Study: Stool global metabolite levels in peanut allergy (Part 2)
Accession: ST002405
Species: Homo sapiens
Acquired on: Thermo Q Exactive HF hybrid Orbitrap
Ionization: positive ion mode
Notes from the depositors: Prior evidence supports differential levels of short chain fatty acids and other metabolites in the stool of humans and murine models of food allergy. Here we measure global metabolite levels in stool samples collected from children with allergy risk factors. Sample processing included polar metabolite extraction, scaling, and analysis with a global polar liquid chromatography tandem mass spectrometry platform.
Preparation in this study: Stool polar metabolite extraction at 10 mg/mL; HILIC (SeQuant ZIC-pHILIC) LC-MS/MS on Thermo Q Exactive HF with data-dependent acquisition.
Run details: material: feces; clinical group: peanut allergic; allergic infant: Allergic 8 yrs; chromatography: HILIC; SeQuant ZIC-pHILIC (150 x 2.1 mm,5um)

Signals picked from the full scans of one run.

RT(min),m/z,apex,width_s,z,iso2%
4.25,167.0820,2.3e5,27,-,-
4.25,99.8385,2.2e5,20,-,-
4.25,151.0329,2.0e5,7,-,-
4.25,110.0605,2.0e5,9,-,-
4.25,201.0760,2.0e5,16,-,-
4.25,264.1452,1.9e5,40,-,-
4.25,215.1393,1.9e5,28,-,-
4.25,218.1397,1.6e5,19,-,-
4.25,237.1224,1.2e5,48,-,-
4.25,297.1459,1.1e5,18,-,-
4.25,287.1840,1.0e5,55,-,-
4.25,199.1076,1.0e5,22,-,-
4.25,233.0961,9.4e4,18,-,-
4.25,380.1333,9.3e4,15,-,-
4.27,294.1557,3.4e5,32,-,-
4.27,171.1496,2.4e5,87,-,-
4.27,334.1664,2.4e5,47,-,-
4.27,174.0553,1.7e5,24,-,-
4.27,90.0556,1.6e5,58,-,-
4.27,255.0852,1.5e5,53,-,-
4.27,175.1081,1.4e5,43,-,-
4.27,170.0813,1.4e5,16,-,-
4.27,152.0710,1.3e5,9,-,-
4.27,191.0451,1.2e5,10,-,-
4.27,134.0814,1.1e5,15,-,-
4.27,129.0550,1.1e5,10,-,-
4.27,240.1342,9.4e4,18,-,-
4.29,183.0767,1.2e5,17,-,-
4.29,153.0662,1.1e5,12,-,-
4.29,326.1613,1.0e5,25,-,-
4.31,156.1024,2.9e5,13,-,-
4.31,130.0867,2.4e5,8,-,-
4.31,101.0732,1.8e5,7,-,-
4.31,185.0813,1.6e5,20,-,-
4.31,181.0724,1.6e5,14,-,-
4.31,272.1628,1.6e5,35,-,-
4.31,312.1455,1.5e5,47,-,-
4.31,116.0534,1.5e5,16,-,-
4.31,180.1024,1.3e5,15,-,-
4.31,206.0852,1.2e5,16,-,-
4.31,216.1231,1.2e5,16,-,-
4.31,137.0601,1.1e5,18,-,-
4.31,133.0974,1.1e5,16,-,-
4.34,246.1329,4.2e5,18,1,-
4.34,208.0971,2.8e5,27,-,-
4.34,158.1180,2.3e5,8,-,-
4.34,139.0183,2.2e5,5,-,-
4.34,264.1428,1.6e5,37,-,-
4.34,184.0610,9.1e4,25,-,-
4.36,86.0607,2.0e5,16,-,-
4.36,202.1076,1.3e5,36,-,-
4.38,288.1086,3.6e5,5,-,-
4.38,312.1426,1.4e5,55,-,-
4.38,215.1398,1.2e5,21,-,-
4.38,196.0607,9.2e4,30,-,-
4.40,380.1533,2.4e5,45,1,-
4.40,269.1759,1.9e5,59,-,-
4.40,201.0763,1.8e5,17,-,-
4.43,154.0868,2.9e5,59,-,-
4.43,238.1081,2.1e5,41,-,-
4.43,90.0920,2.0e5,48,-,-
4.43,129.0551,1.2e5,19,-,-
4.43,191.0852,1.0e5,22,-,-
4.43,203.1029,9.8e4,12,-,-
4.44,130.0867,1.7e5,29,-,-
4.47,238.0715,5.7e5,6,-,-
4.47,214.1077,3.9e5,73,-,-
4.47,232.1535,2.2e5,32,-,-
4.47,269.1735,1.6e5,49,-,-
4.47,270.0983,1.5e5,95,-,-
4.47,272.1656,1.3e5,32,-,-
4.47,175.1161,1.2e5,19,-,-
4.47,197.0924,1.1e5,14,-,-
4.47,206.0813,1.0e5,25,-,-
4.47,257.1029,9.5e4,27,-,-
4.49,219.0867,5.0e5,27,-,-
4.49,170.1008,4.2e5,24,-,-
4.49,226.1079,3.9e5,40,-,-
4.49,193.1227,2.0e5,83,-,-
4.49,171.0768,1.6e5,37,-,-
4.49,237.1244,1.4e5,53,-,-
4.49,213.0989,1.3e5,27,-,-
4.49,185.1177,1.0e5,41,-,-
4.49,181.0976,1.0e5,30,-,-
4.49,176.1285,9.8e4,31,-,-
4.49,72.0452,9.6e4,22,-,-
4.51,172.1085,1.9e5,18,-,-
4.51,250.1087,1.2e5,46,-,-
4.53,229.1551,1.2e5,34,-,-
4.53,179.0820,9.4e4,23,-,-
4.53,106.0327,9.4e4,18,-,-
4.55,306.1193,4.1e5,30,-,-
4.55,204.0693,2.9e5,35,-,-
4.55,191.0536,2.2e5,36,-,-
4.55,192.0692,2.0e5,29,-,-
4.55,191.0455,2.0e5,36,-,-
4.58,246.1341,5.7e5,30,-,-
4.58,306.1171,3.9e5,40,-,-
4.58,132.0853,2.6e5,8,-,-
4.58,278.1223,2.4e5,32,-,-
